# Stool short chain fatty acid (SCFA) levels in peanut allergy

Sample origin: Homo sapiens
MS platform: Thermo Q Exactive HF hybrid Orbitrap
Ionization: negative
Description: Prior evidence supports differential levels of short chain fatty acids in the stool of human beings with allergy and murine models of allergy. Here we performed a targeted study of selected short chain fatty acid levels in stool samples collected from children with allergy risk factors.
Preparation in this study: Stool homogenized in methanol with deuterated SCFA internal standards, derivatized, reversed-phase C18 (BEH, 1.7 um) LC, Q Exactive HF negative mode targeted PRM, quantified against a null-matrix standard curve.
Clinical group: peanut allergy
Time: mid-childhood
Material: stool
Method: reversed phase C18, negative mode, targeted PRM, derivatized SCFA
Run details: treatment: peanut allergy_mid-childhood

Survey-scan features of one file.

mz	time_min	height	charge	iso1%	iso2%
244.939	6.31	7.2e3	-	-	-
188.887	6.31	6.5e3	-	-	-
204.966	6.31	6.4e3	-	-	-
174.914	6.31	1.8e4	-	-	-
231.123	6.31	9.6e3	-	-	-
177.905	6.31	8.2e3	-	-	-
168.948	6.31	7.5e3	-	-	-
333.877	6.31	7.2e3	-	-	-
220.923	6.31	6.6e3	-	-	-
344.109	6.31	6.6e3	-	-	-
299.850	6.31	6.4e3	-	-	-
261.851	6.32	7.7e3	-	-	-
279.954	6.32	6.7e3	-	-	-
362.183	6.33	1.6e4	-	-	-
384.874	6.33	6.9e3	-	-	-
163.940	6.33	6.6e3	-	-	-
215.067	6.33	6.5e3	-	-	-
282.073	6.33	2.8e4	-	-	-
186.113	6.33	6.4e3	-	-	-
279.109	6.34	1.2e4	-	-	-
189.870	6.34	1.0e4	-	-	-
183.914	6.34	9.3e3	-	-	-
259.816	6.34	7.9e3	-	-	-
157.086	6.34	6.3e3	-	-	-
165.930	6.34	8.5e3	-	-	-
219.949	6.34	6.9e3	-	-	-
307.856	6.34	6.8e3	-	-	-
250.047	6.34	6.8e3	-	-	-
352.873	6.34	6.4e3	-	-	-
231.863	6.35	6.9e3	-	-	-
430.928	6.35	6.6e3	-	-	-
265.851	6.36	2.5e4	-	-	-
337.115	6.36	1.7e4	-	-	-
400.111	6.36	7.9e3	-	-	-
261.035	6.36	7.1e3	-	-	-
318.952	6.36	6.6e3	-	-	-
390.892	6.36	6.3e3	-	-	-
174.997	6.36	1.2e4	-	-	-
295.881	6.36	7.9e3	-	-	-
326.879	6.36	7.4e3	-	-	-
259.013	6.36	7.2e3	-	-	-
286.083	6.36	6.3e3	-	-	-
199.002	6.37	7.5e3	-	-	-
209.918	6.37	7.1e3	-	-	-
266.078	6.38	1.8e4	-	-	-
398.886	6.38	7.0e3	-	-	-
313.880	6.38	7.0e3	-	-	-
245.893	6.38	6.7e3	-	-	-
365.888	6.39	1.2e4	-	-	-
168.947	6.39	6.9e3	-	-	-
150.885	6.39	7.3e3	-	-	-
366.930	6.40	7.2e3	-	-	-
274.960	6.40	6.7e3	-	-	-
317.922	6.40	6.7e3	-	-	-
175.060	6.41	7.6e3	-	-	-
172.829	6.42	7.1e3	-	-	-
163.940	6.42	6.4e3	-	-	-
433.836	6.43	7.2e3	-	-	-
215.009	6.43	3.0e4	-	-	-
371.153	6.43	7.1e3	-	-	-
362.147	6.44	7.8e3	-	-	-
168.948	6.44	8.4e3	-	-	-
432.865	6.44	6.3e3	-	-	-
292.057	6.45	1.5e4	-	-	-
159.102	6.45	6.6e3	-	-	-
242.874	6.45	9.2e3	-	-	-
390.874	6.45	7.8e3	-	-	-
286.083	6.46	6.7e3	-	-	-
452.872	6.46	6.5e3	-	-	-
352.912	6.47	9.6e3	-	-	-
343.893	6.47	6.5e3	-	-	-
300.039	6.47	1.5e4	-	-	-
369.861	6.47	7.2e3	-	-	-
215.067	6.47	6.6e3	-	-	-
360.953	6.48	2.6e4	-	-	-
332.050	6.48	2.4e4	-	-	-
345.864	6.48	6.7e3	-	-	-
265.059	6.48	6.4e3	-	-	-
362.951	6.48	1.8e4	-	-	-
301.905	6.48	6.3e3	-	-	-
220.072	6.49	1.8e4	-	-	-
352.873	6.49	7.4e3	-	-	-
387.876	6.49	6.9e3	-	-	-
266.994	6.49	6.4e3	-	-	-
155.873	6.49	8.8e3	-	-	-
244.985	6.49	7.7e3	-	-	-
287.905	6.49	7.3e3	-	-	-
307.856	6.49	6.4e3	-	-	-
174.996	6.50	1.8e4	-	-	-
328.061	6.50	1.0e4	-	-	-
169.833	6.50	1.0e4	-	-	-
220.923	6.50	7.4e3	-	-	-
307.062	6.50	8.3e3	-	-	-
299.095	6.50	8.0e3	-	-	-
384.875	6.50	6.9e3	-	-	-
470.886	6.50	6.8e3	-	-	-
207.011	6.51	7.8e3	-	-	-
315.095	6.51	7.0e3	-	-	-
259.909	6.51	6.6e3	-	-	-
252.099	6.51	1.9e4	-	-	-
